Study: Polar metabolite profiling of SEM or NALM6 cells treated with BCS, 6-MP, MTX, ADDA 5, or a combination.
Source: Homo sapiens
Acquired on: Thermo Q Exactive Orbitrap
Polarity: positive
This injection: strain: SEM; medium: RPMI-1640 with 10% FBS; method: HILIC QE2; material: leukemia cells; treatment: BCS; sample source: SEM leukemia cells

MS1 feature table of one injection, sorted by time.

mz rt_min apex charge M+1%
272.087 7.38 1.7e5 - -
177.066 7.38 1.6e5 - -
245.113 7.38 1.6e5 - -
120.044 7.40 2.0e5 - -
117.068 7.43 2.4e5 - -
181.049 7.43 1.7e5 - -
228.061 7.45 1.3e6 - -
379.106 7.45 9.1e5 - -
221.113 7.45 9.0e5 - -
384.152 7.45 8.9e5 - -
174.076 7.45 7.7e5 - -
175.071 7.45 7.4e5 - -
225.087 7.45 6.0e5 - -
113.035 7.45 5.7e5 - -
228.050 7.45 5.4e5 - -
344.058 7.45 4.7e5 - -
173.044 7.45 4.6e5 - -
156.065 7.45 3.8e5 - -
786.162 7.45 3.7e5 1 39
143.034 7.45 3.2e5 - -
279.058 7.45 3.2e5 - -
380.091 7.45 3.1e5 - -
383.054 7.45 3.0e5 - -
244.093 7.45 2.8e5 - -
318.118 7.45 2.4e5 - -
160.097 7.45 2.2e5 - -
341.047 7.45 2.1e5 - -
95.024 7.45 1.9e5 - -
317.047 7.45 1.9e5 - -
195.123 7.45 1.7e5 - -
128.071 7.45 1.6e5 - -
163.133 7.45 1.5e5 - -
555.111 7.45 1.5e5 - -
388.086 7.45 1.4e5 - -
178.159 7.45 1.4e5 - -
89.071 7.45 1.4e5 - -
428.093 7.48 5.3e5 - -
155.034 7.48 5.2e5 - -
129.064 7.48 4.4e5 - -
113.023 7.48 4.3e5 - -
409.117 7.48 4.0e5 - -
329.097 7.48 3.7e5 - -
185.044 7.48 3.0e5 - -
289.072 7.48 2.6e5 - -
87.044 7.48 2.5e5 - -
257.090 7.48 2.3e5 - -
460.203 7.48 1.9e5 - -
450.169 7.48 1.9e5 - -
210.040 7.48 1.4e5 - -
156.074 7.50 1.6e6 - -
188.101 7.50 1.6e6 - -
197.044 7.50 1.3e6 - -
119.049 7.50 1.1e6 - -
147.044 7.50 9.8e5 - -
169.061 7.50 8.7e5 - -
209.044 7.50 8.1e5 - -
142.096 7.50 7.4e5 - -
183.029 7.50 6.1e5 - -
184.108 7.50 6.0e5 - -
296.131 7.50 5.5e5 - -
144.096 7.50 4.5e5 - -
381.044 7.50 3.9e5 - -
141.018 7.50 3.9e5 - -
173.081 7.50 3.9e5 - -
149.044 7.50 3.5e5 - -
138.055 7.50 3.3e5 - -
188.092 7.50 2.8e5 - -
167.034 7.50 2.7e5 - -
170.081 7.50 2.5e5 - -
279.071 7.50 2.5e5 - -
229.154 7.50 2.0e5 - -
179.034 7.50 1.7e5 - -
366.139 7.50 1.7e5 - -
499.066 7.50 1.3e5 - -
208.081 7.50 1.3e5 - -
321.128 7.52 4.8e5 - -
118.065 7.52 3.5e5 - -
308.133 7.52 3.3e5 - -
129.092 7.52 2.9e5 - -
263.064 7.52 2.9e5 - -
260.087 7.52 1.7e5 - -
453.173 7.52 1.7e5 - -
399.146 7.55 1.7e5 - -
202.071 7.60 1.6e6 1 10
141.066 7.60 7.8e5 - -
280.136 7.60 5.0e5 - -
389.118 7.60 2.2e5 - -
301.031 7.60 2.1e5 - -
202.119 7.60 2.1e5 - -
377.088 7.60 1.6e5 - -
294.117 7.60 1.4e5 - -
71.013 7.60 1.3e5 - -
184.060 7.62 1.4e6 - -
390.119 7.62 3.8e5 - -
232.129 7.62 2.5e5 - -
253.104 7.62 2.4e5 - -
316.113 7.62 2.2e5 - -
263.095 7.62 2.0e5 - -
146.980 7.62 1.9e5 - -
194.117 7.62 1.9e5 - -
